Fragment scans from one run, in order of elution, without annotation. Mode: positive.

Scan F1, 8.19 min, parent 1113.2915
431.0870   101, 430.0809   226, 429.0868   475, 418.9890   173, 417.0443   118, 415.0378   123, 373.0767   104, 360.0316   181, 359.0264   402, 357.0658   243, 356.0708   189, 355.0646   699, 301.0518   119, 300.0594   191, 299.0599   644, 295.0999   90, 285.0070   108, 281.0509   130, 240.0956   266, 239.0926   999, 225.0402   404, 167.0534   240

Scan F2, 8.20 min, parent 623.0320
623.0315   849, 558.0173   387, 541.0112   76, 540.0049   999, 477.9886   371, 475.9930   247, 457.9797   74, 455.9879   232, 416.9602   41, 415.9714   142, 413.9767   140, 395.9661   51, 393.9703   213, 373.9610   56, 353.9529   41, 352.9436   41, 351.9612   88, 333.9497   41, 331.9538   122, 289.9403   51, 287.9438   43, 269.9359   45

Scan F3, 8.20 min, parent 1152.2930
1152.2896   627, 446.1283   105, 445.1177   175, 431.0864   234, 430.0902   359, 429.0914   226, 373.0962   376, 372.1005   316, 371.1036   512, 362.0287   109, 361.0244   184, 360.0282   178, 359.0295   402, 357.0686   445, 356.0697   319, 355.0703   999, 300.0600   381, 299.0606   448, 297.0767   149, 285.0082   127, 223.0642   193, 167.0485   177

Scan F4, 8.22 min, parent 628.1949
429.0826   76, 371.0987   98, 359.0295   280, 357.0692   208, 356.0682   213, 355.0702   999, 303.0205   203, 300.0611   148, 299.0593   795, 297.0766   68, 287.0077   149, 286.0080   86, 285.0065   629, 281.0490   121, 268.9771   72, 239.0905   74, 227.0321   101, 226.0439   105, 225.0417   450, 224.0586   96, 223.0623   611, 167.0559   154

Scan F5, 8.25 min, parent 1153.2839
1153.2880   999, 1151.2920   982, 447.1183   188, 432.0908   207, 431.0920   185, 429.0871   311, 374.0951   240, 373.0938   374, 372.1046   294, 371.1029   546, 360.0232   262, 359.0633   189, 359.0297   300, 358.0640   167, 357.0634   573, 356.0685   611, 355.0686   660, 343.0076   172, 341.0174   154, 299.0588   450, 285.0081   164, 240.0936   193

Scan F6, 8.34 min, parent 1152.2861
1152.2903   561, 447.1113   159, 445.1228   171, 431.0854   339, 430.0859   445, 429.0894   441, 375.0860   179, 374.0853   205, 373.0991   268, 372.0957   197, 371.0990   536, 360.0293   220, 359.0246   291, 357.0658   687, 356.0688   347, 355.0710   999, 301.0573   171, 300.0574   129, 299.0598   307, 285.0118   133, 223.0638   306, 167.0523   235

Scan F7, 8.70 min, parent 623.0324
623.0323   861, 559.0198   51, 558.0168   363, 541.0087   124, 540.0063   999, 477.9886   395, 475.9946   239, 457.9821   70, 455.9855   195, 416.9594   43, 415.9727   165, 413.9737   159, 393.9705   257, 353.9527   52, 351.9586   100, 331.9509   153, 311.9478   38, 291.9407   42, 290.9284   37, 289.9428   85, 287.9482   53, 125.9890   46

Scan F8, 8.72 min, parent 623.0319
623.0319   834, 558.0158   327, 541.0096   112, 540.0057   999, 478.9894   61, 477.9897   436, 475.9924   267, 457.9794   65, 455.9862   283, 415.9718   131, 413.9747   177, 395.9662   75, 393.9699   253, 373.9647   44, 351.9583   104, 349.9619   46, 333.9482   52, 331.9532   144, 291.9376   48, 289.9415   84, 287.9463   54, 269.9349   80

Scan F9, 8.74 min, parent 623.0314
623.0324   889, 559.0219   46, 558.0156   327, 541.0095   108, 540.0048   999, 477.9882   428, 475.9911   260, 457.9831   58, 455.9863   235, 415.9712   148, 413.9759   150, 395.9669   64, 393.9691   243, 373.9628   47, 353.9536   54, 352.9433   46, 351.9594   91, 333.9470   49, 331.9500   142, 290.9239   57, 289.9425   59, 287.9471   51

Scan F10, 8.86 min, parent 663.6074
407.3650   451, 245.2246   276, 217.1938   451, 215.1780   359, 205.1936   279, 203.1762   576, 201.1602   248, 191.1760   999, 189.1611   728, 187.1439   208, 175.1446   192, 163.1456   315, 161.1299   366, 149.1307   195, 147.1140   236, 135.1142   243, 123.1130   270, 121.0987   268, 119.0825   195, 109.0981   237, 107.0822   213, 95.0823   198

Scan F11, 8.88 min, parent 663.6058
407.3685   370, 271.2402   153, 245.2245   246, 231.2090   145, 229.1915   147, 217.1913   426, 215.1777   284, 205.1931   267, 203.1772   488, 191.1775   999, 189.1608   861, 175.1442   250, 163.1471   200, 161.1301   255, 149.1290   219, 147.1138   335, 135.1143   249, 121.0980   188, 119.0832   170, 109.0983   298, 107.0838   196, 95.0835   217

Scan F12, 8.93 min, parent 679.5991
590.2991   72, 423.3582   100, 259.2109   75, 245.1917   72, 234.1958   95, 219.1724   999, 217.1541   189, 205.1900   128, 205.1608   73, 204.1820   68, 203.1661   81, 201.1657   87, 191.1766   140, 189.1604   87, 178.1650   108, 177.1576   206, 163.0766   73, 161.1297   70, 139.0590   72, 135.1087   82, 109.0970   157, 95.0826   78

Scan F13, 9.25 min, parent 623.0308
623.0313   777, 559.0166   65, 558.0153   301, 541.0080   136, 540.0059   999, 477.9895   313, 475.9924   219, 457.9814   78, 455.9869   176, 415.9706   152, 413.9755   143, 395.9682   45, 393.9708   223, 353.9543   45, 351.9563   88, 333.9476   42, 331.9534   132, 329.9568   51, 291.9395   53, 289.9428   73, 245.9363   41, 125.9877   44

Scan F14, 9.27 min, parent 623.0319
623.0317   999, 559.0187   56, 558.0160   298, 541.0090   119, 540.0057   961, 478.9877   63, 477.9877   374, 475.9922   233, 457.9799   68, 455.9848   254, 415.9706   129, 413.9740   110, 395.9706   55, 393.9688   260, 373.9622   61, 353.9512   56, 351.9574   73, 331.9514   130, 329.9572   59, 311.9448   59, 290.9248   62, 289.9392   95

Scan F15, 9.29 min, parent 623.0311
623.0338   889, 558.0143   361, 541.0083   134, 540.0042   999, 478.9882   61, 477.9898   410, 475.9926   299, 457.9845   83, 455.9852   214, 415.9709   193, 413.9736   176, 395.9659   57, 393.9713   228, 353.9573   56, 352.9460   47, 351.9575   112, 331.9514   152, 311.9401   40, 291.9357   67, 290.9192   44, 289.9398   44, 267.9369   51

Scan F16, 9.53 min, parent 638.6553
594.6031   55, 593.6117   49, 593.5776   86, 592.2757   43, 361.2053   43, 328.3391   78, 327.3349   546, 315.2373   48, 312.3214   45, 311.3107   238, 310.3065   999, 309.3257   291, 277.2097   49, 250.9687   49, 245.2346   43, 190.1647   46, 187.1519   69, 149.1286   52

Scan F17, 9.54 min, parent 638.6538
636.3829   53, 593.5939   68, 593.5519   41, 361.2250   32, 335.2186   34, 328.3494   59, 327.3346   405, 326.2284   31, 319.1377   29, 311.3119   214, 310.3077   999, 309.3176   157, 282.2748   50, 265.1407   30, 198.1494   30, 191.1706   31, 189.1614   54, 176.1481   32, 167.1433   30, 137.0918   30, 109.0997   37, 95.0860   53

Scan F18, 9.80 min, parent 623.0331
623.0309   833, 559.0212   61, 558.0151   357, 541.0051   171, 540.0055   999, 477.9879   322, 475.9932   198, 457.9884   82, 456.9863   66, 455.9853   300, 415.9727   209, 414.9717   61, 413.9753   277, 393.9676   361, 353.9473   100, 351.9570   85, 349.9664   64, 333.9467   59, 331.9490   210, 329.9554   73, 290.9321   67, 289.9443   91

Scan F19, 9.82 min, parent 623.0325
623.0322   999, 558.0164   309, 541.0093   176, 540.0045   846, 477.9902   470, 475.9913   269, 457.9806   76, 455.9838   254, 416.9663   57, 415.9690   178, 413.9738   293, 393.9675   322, 373.9662   68, 353.9566   133, 352.9418   66, 351.9626   106, 333.9495   79, 331.9493   149, 291.9374   96, 289.9421   138, 269.9352   83, 204.9671   55

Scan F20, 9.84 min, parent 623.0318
623.0329   785, 558.0136   365, 541.0067   173, 540.0060   999, 477.9879   421, 475.9910   201, 457.9846   114, 455.9844   156, 415.9728   145, 413.9763   158, 395.9618   63, 394.9800   62, 393.9666   264, 351.9549   73, 349.9656   74, 336.9469   71, 331.9484   128, 329.9587   98, 309.9456   57, 291.9327   76, 289.9512   64, 287.9409   76

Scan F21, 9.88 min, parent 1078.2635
1078.2626   407, 447.1185   252, 431.0858   146, 430.0883   183, 429.0902   194, 373.0936   466, 372.0998   308, 371.0984   456, 361.0264   240, 360.0285   220, 359.0260   467, 358.0551   108, 357.0664   443, 356.0690   665, 355.0676   999, 301.0602   168, 299.0596   434, 285.0069   170, 239.0987   117, 225.0577   110, 224.0657   109, 167.0525   112

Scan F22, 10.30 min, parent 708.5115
665.4559   48, 664.4581   154, 663.5206   10, 663.4525   364, 609.3998   68, 608.3934   187, 607.3904   575, 553.3323   40, 552.3312   326, 551.3265   914, 497.2718   51, 496.2679   256, 495.2637   999, 441.2146   15, 440.2058   57, 439.2020   259, 383.1355   23, 383.0613   10

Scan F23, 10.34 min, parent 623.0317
623.0355   928, 559.0224   118, 558.0178   555, 541.0095   175, 540.0056   999, 477.9909   409, 475.9944   412, 455.9880   232, 415.9669   183, 413.9785   179, 393.9698   194, 373.9660   160, 371.9656   108, 353.9615   112, 351.9622   226, 333.9517   113, 331.9560   154, 291.9447   90, 290.9205   115, 289.9412   110, 287.9407   175, 269.9369   88

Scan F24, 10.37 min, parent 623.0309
623.0311   752, 558.0158   409, 541.0059   90, 540.0067   999, 495.9958   88, 478.9873   126, 477.9923   221, 475.9944   196, 457.9786   144, 455.9954   348, 415.9685   153, 413.9775   200, 393.9713   427, 371.9798   82, 353.9595   100, 351.9522   113, 336.9476   91, 333.9413   74, 331.9564   126, 290.9248   82, 287.9485   106, 248.9732   92

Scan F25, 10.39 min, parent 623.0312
623.0334   758, 559.0216   115, 558.0146   357, 541.0104   151, 540.0040   999, 478.9986   129, 477.9874   335, 475.9937   468, 455.9922   208, 415.9713   198, 413.9720   175, 411.9765   109, 395.9636   148, 394.9651   117, 393.9689   472, 354.9591   110, 352.9459   97, 351.9546   134, 349.9621   109, 331.9476   136, 274.9279   101, 204.9692   155

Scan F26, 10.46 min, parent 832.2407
429.0876   121, 418.9942   86, 416.0374   65, 415.0349   203, 373.0782   108, 360.0279   91, 359.0269   341, 357.0662   182, 356.0692   319, 355.0682   999, 344.9752   84, 301.0571   85, 300.0599   200, 299.0601   752, 285.0074   175, 281.0497   102, 240.0935   129, 239.0927   651, 225.0401   230, 221.0818   90, 167.0525   345, 149.0424   87

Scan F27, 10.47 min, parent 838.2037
838.1956   403, 431.0859   172, 417.0338   199, 361.0262   310, 360.0279   155, 359.0640   163, 359.0264   280, 358.0683   315, 357.0679   999, 356.0689   739, 355.0681   893, 302.0594   207, 301.0580   609, 300.0617   482, 299.0591   856, 285.0094   223, 241.0910   432, 240.0939   441, 239.0932   987, 227.0387   198, 225.0411   411, 167.0527   484

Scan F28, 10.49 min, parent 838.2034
838.1996   497, 417.0316   215, 361.0253   354, 360.0276   187, 359.0280   249, 358.0666   422, 357.0659   999, 356.0677   754, 355.0685   840, 302.0605   175, 301.0586   600, 300.0586   462, 299.0596   756, 285.0108   230, 241.0915   378, 240.0932   437, 239.0926   782, 227.0376   165, 226.0429   167, 225.0406   301, 168.0543   185, 167.0516   489

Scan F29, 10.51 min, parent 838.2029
838.1995   468, 417.0322   242, 375.0761   133, 361.0255   285, 360.0278   140, 359.0650   153, 359.0300   243, 358.0675   339, 357.0669   999, 356.0692   613, 355.0693   807, 302.0574   184, 301.0580   539, 300.0603   421, 299.0602   722, 285.0089   126, 241.0905   343, 240.0938   313, 239.0933   677, 226.0402   126, 225.0404   239, 167.0531   345

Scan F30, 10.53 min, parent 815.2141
419.9956   101, 415.0335   119, 373.0767   94, 359.0256   460, 357.0669   118, 356.0677   297, 355.0677   947, 344.9748   142, 303.0191   161, 301.0591   86, 300.0612   162, 299.0582   999, 286.0090   167, 285.0078   382, 281.0474   133, 240.0936   147, 239.0934   796, 226.0409   146, 225.0404   373, 168.0524   121, 167.0540   409, 149.0402   142

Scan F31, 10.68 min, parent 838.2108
432.0836   142, 431.0854   289, 417.0301   177, 375.0770   146, 373.0726   156, 361.0265   219, 359.0664   188, 359.0289   140, 358.0677   705, 357.0666   999, 356.0704   971, 355.0727   806, 302.0589   173, 301.0551   385, 300.0623   275, 299.0587   465, 241.0917   398, 240.0929   413, 239.0933   560, 225.0402   204, 167.0523   333, 158.9606   318

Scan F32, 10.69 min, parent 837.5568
417.0393   206, 415.0372   158, 361.0280   355, 359.0242   251, 358.0653   376, 357.0670   912, 356.0687   584, 355.0697   939, 301.0573   724, 300.0619   611, 299.0599   843, 287.0086   241, 285.0066   235, 281.0506   237, 241.0913   486, 240.0934   429, 239.0932   999, 225.0424   284, 168.0541   289, 167.0527   669, 158.9601   350, 149.0401   158

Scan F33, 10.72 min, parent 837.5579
419.9999   148, 415.0366   165, 375.0751   183, 361.0317   182, 359.0493   179, 358.0632   216, 357.0671   617, 356.0671   538, 355.0683   607, 302.0635   165, 301.0618   354, 300.0634   602, 299.0600   999, 285.0070   143, 241.0920   180, 240.0925   251, 239.0937   690, 226.0385   183, 225.0390   219, 168.0502   166, 167.0527   468, 158.9597   213

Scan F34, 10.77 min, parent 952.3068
779.6978   22, 542.2539   28, 430.0974   23, 312.0962   53, 311.0978   81, 300.0721   27, 300.0440   23, 299.0592   45, 297.0955   33, 281.0431   34, 249.1531   26, 239.0762   117, 238.0764   196, 237.0777   999, 224.0565   26, 181.0639   24, 167.0512   44

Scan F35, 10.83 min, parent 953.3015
536.1451   18, 457.4056   22, 385.1105   22, 355.0659   23, 314.0951   37, 312.0973   33, 311.0969   104, 273.1817   25, 267.0018   32, 256.0829   23, 254.9902   21, 239.0764   147, 238.0767   224, 237.0766   999, 227.0180   24, 225.0391   25, 208.9576   24, 181.0749   30

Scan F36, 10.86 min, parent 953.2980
744.6014   36, 415.0306   43, 356.0569   36, 311.0956   139, 239.0758   72, 238.0781   296, 237.0769   999, 223.0517   40, 207.0680   48

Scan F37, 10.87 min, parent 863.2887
409.2318   25, 355.0793   22, 312.1026   26, 311.0925   72, 299.0589   31, 297.0830   24, 295.0982   22, 255.0842   43, 241.0896   41, 239.0771   134, 238.0774   113, 238.0420   29, 237.0769   999, 231.1602   22, 225.0352   30, 182.0715   26, 181.0645   46, 170.0760   21, 167.0504   42

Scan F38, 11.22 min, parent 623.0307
623.0345   530, 621.4399   117, 558.0187   142, 540.0082   999, 478.9963   95, 477.9899   388, 455.9737   97, 414.3737   82, 413.9785   268, 400.3239   74, 394.9792   111, 393.9712   133, 353.9415   108, 344.0258   73, 331.9446   74, 292.9153   86, 291.9353   71, 290.0066   78, 283.2797   110, 243.0623   93, 224.9693   127, 204.9727   81

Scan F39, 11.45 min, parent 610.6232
608.4836   26, 593.6468   28, 566.5756   90, 565.5661   101, 387.1953   27, 355.0670   27, 328.3377   100, 327.3343   406, 311.3121   215, 310.3084   999, 309.3237   92, 301.3111   33, 300.3105   66, 299.3060   307, 283.2797   166, 282.2772   706, 281.2942   121, 281.1395   34, 239.0912   35, 191.1381   28, 149.9831   31, 125.0169   24

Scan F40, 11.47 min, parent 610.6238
566.5683   76, 565.5671   77, 552.3811   17, 438.2824   17, 419.0037   28, 415.0615   15, 355.0706   23, 349.1649   18, 328.3375   103, 327.3337   329, 311.3099   220, 310.3083   925, 309.3245   139, 301.3135   18, 300.3077   142, 299.3030   345, 283.2790   163, 282.2770   999, 281.2925   249, 239.0872   21, 229.0558   18, 142.0859   16

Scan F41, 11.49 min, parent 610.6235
566.5773   60, 565.5688   117, 547.5625   18, 355.0668   26, 329.3422   17, 328.3328   80, 327.3371   322, 311.3130   314, 310.3082   999, 309.3260   259, 305.0193   24, 300.3093   63, 299.3056   384, 286.0000   15, 284.2926   17, 283.2843   204, 282.2761   982, 281.2923   272, 241.0486   16, 211.1497   18, 148.1067   14, 109.0990   20

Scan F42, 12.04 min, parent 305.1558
305.1548   999, 303.1415   162, 289.1365   71, 212.2349   54, 205.1185   54, 161.1315   57, 133.9731   57, 101.0685   71, 95.0785   69

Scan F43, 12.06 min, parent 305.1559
305.1548   999, 303.1768   57, 237.0880   61, 212.2363   36, 186.1431   48, 147.1119   46, 135.1139   54, 118.9639   39

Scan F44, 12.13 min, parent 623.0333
623.0298   983, 559.0184   54, 558.0143   260, 541.0081   105, 540.0064   999, 478.9896   67, 477.9874   401, 475.9954   193, 457.9901   67, 455.9871   157, 415.9745   174, 414.9617   56, 413.9779   124, 393.9685   271, 351.9594   118, 331.9523   111, 290.9233   66, 289.9380   75, 287.9462   60, 248.9785   119, 204.9712   55, 125.9880   55

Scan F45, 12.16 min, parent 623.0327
623.0287   860, 559.0145   48, 558.0135   299, 541.0127   105, 540.0065   999, 477.9875   473, 475.9913   208, 457.9850   126, 455.9884   303, 415.9704   137, 413.9775   167, 395.9668   53, 393.9712   189, 391.9756   57, 351.9598   121, 331.9551   47, 291.9336   50, 290.9251   90, 274.9285   50, 269.9347   56, 248.9760   49, 167.9991   48

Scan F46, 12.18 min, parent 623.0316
623.0320   962, 558.0156   427, 541.0095   121, 540.0035   999, 494.0029   54, 478.9881   60, 477.9899   480, 475.9932   218, 457.9862   82, 455.9870   279, 415.9701   144, 413.9750   178, 411.9742   55, 395.9649   87, 393.9683   194, 373.9653   82, 353.9460   70, 351.9624   123, 331.9517   148, 291.9371   56, 289.9408   94, 269.9375   60

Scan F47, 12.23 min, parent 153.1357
153.1363   999, 151.1235   41, 151.1003   37, 149.0921   41, 137.1497   32, 137.0822   103, 136.0795   36, 127.0501   52, 126.1099   41, 125.1046   87, 123.0749   55, 122.0662   38, 111.0894   65, 110.0826   35, 98.0803   37, 97.0762   32, 95.0598   38

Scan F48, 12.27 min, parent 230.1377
230.1384   999, 213.1139   25, 212.1118   41, 190.1140   69, 189.1133   162, 187.0587   33, 173.0977   27, 173.0689   26, 172.0836   80, 163.1043   44, 157.0556   25, 149.0775   242, 148.0853   598, 147.0889   34, 136.0802   27, 133.0773   26, 124.0821   280, 118.0380   28, 110.0728   26, 108.0601   31, 107.0596   143, 105.0666   25

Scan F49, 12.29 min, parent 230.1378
230.1368   999, 214.1789   29, 214.1082   20, 213.1097   47, 212.2308   21, 211.1322   24, 190.1145   92, 190.0681   22, 189.1108   186, 187.1174   20, 184.8624   28, 181.0891   28, 173.0792   53, 172.0849   55, 170.0667   22, 149.0793   290, 148.0852   612, 125.0875   66, 124.0840   417, 122.0724   24, 121.0753   22, 107.0567   349

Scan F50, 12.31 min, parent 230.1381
230.1377   999, 228.1423   16, 228.1220   13, 212.1030   14, 203.1219   14, 190.1118   43, 189.1091   157, 188.1073   24, 186.2386   14, 172.0933   33, 157.0634   16, 150.1271   20, 150.0814   30, 149.0783   211, 148.0841   348, 131.0617   17, 129.0633   17, 125.0836   47, 124.0848   320, 108.0624   14, 107.0572   167, 104.0507   19

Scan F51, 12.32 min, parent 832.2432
577.1203   95, 429.0935   193, 417.0328   87, 416.0330   132, 415.0377   115, 373.0774   195, 359.0237   294, 357.0645   170, 356.0708   267, 355.0682   999, 303.0126   110, 300.0607   295, 299.0598   792, 285.0068   111, 281.0510   132, 240.0929   222, 239.0927   639, 227.0295   129, 225.0386   215, 221.0789   103, 167.0530   224, 149.0365   91

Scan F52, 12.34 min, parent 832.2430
429.0906   176, 418.9970   86, 416.0374   90, 415.0364   227, 360.0261   90, 359.0289   388, 357.0668   342, 356.0708   269, 355.0678   999, 303.0208   112, 301.0559   144, 300.0608   221, 299.0599   723, 295.0988   122, 285.0093   142, 281.0490   145, 266.9963   107, 240.0893   111, 239.0925   799, 225.0411   348, 221.0781   111, 167.0514   400

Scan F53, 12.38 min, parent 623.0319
623.0315   928, 559.0176   52, 558.0139   326, 541.0098   145, 540.0054   999, 477.9877   392, 475.9911   220, 457.9810   68, 455.9860   175, 415.9709   128, 413.9763   180, 395.9663   45, 393.9686   229, 373.9637   47, 371.9656   45, 353.9538   55, 351.9581   100, 331.9518   122, 329.9542   45, 291.9377   68, 289.9399   72, 125.9878   52

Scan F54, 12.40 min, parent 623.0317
623.0315   889, 559.0165   43, 558.0157   330, 541.0086   124, 540.0053   999, 478.9932   42, 477.9892   389, 475.9911   207, 457.9825   71, 455.9855   222, 415.9710   149, 413.9755   141, 411.9757   36, 393.9705   235, 353.9560   46, 351.9578   94, 331.9523   106, 329.9571   58, 292.9212   38, 291.9377   49, 289.9407   64, 269.9356   47

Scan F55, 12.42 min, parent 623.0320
623.0327   938, 558.0156   338, 541.0078   100, 540.0053   999, 477.9886   378, 475.9922   226, 457.9833   70, 455.9859   209, 415.9697   134, 413.9767   161, 395.9637   38, 393.9706   231, 353.9549   41, 351.9579   102, 349.9631   43, 331.9516   140, 329.9564   37, 309.9495   45, 291.9354   59, 289.9415   79, 287.9451   38, 125.9889   44

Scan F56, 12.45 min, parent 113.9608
109.0511   999, 108.9479   752, 108.0679   905, 100.9518   681

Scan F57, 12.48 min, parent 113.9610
113.9601   400, 111.9667   531, 108.0639   999, 107.0638   773, 105.9402   394, 102.9515   852, 100.9529   925

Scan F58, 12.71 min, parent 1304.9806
1304.9758   452, 1104.9175   48, 1017.2341   62, 1007.7945   45, 940.7483   53, 789.4207   42, 773.9584   47, 711.9662   93, 704.9643   174, 703.9576   668, 702.9533   220, 701.9619   999, 685.9497   129, 684.1068   45, 683.9505   240, 681.9728   59, 622.1869   46, 622.0228   278, 542.9888   44, 284.9103   45

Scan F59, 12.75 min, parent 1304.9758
1304.9731   122, 1185.1470   36, 1115.5153   34, 904.1391   38, 859.5712   39, 813.6923   28, 726.9833   29, 724.9838   45, 721.9346   31, 713.9630   29, 712.9602   34, 711.9597   50, 705.9516   34, 703.9662   312, 702.9600   133, 701.9619   999, 685.9310   45, 683.9497   131, 641.2872   37, 622.0268   128, 573.9425   29, 556.7228   37

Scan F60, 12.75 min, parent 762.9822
740.9796   123, 739.9723   425, 721.9570   450, 719.9560   131, 696.9793   135, 695.9744   999, 694.9709   131, 678.9525   109, 677.9640   609, 655.9666   139, 650.6130   98, 622.0312   237, 602.0266   631, 540.0050   233, 520.0071   135, 359.0282   109, 300.0568   267, 299.0641   181, 239.0939   168, 225.0402   120, 221.0849   101, 167.0520   170

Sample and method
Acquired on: maXis
This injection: method: C18 reversed phase LC, maXis Q-TOF, ESI positive; material: standard mix: sulfamethazine, sulfamethizole, sulfachloropyridazine, sulfadimethoxine, amitriptyline, coumarin; extract: methanol (100%); run type: standard
Title: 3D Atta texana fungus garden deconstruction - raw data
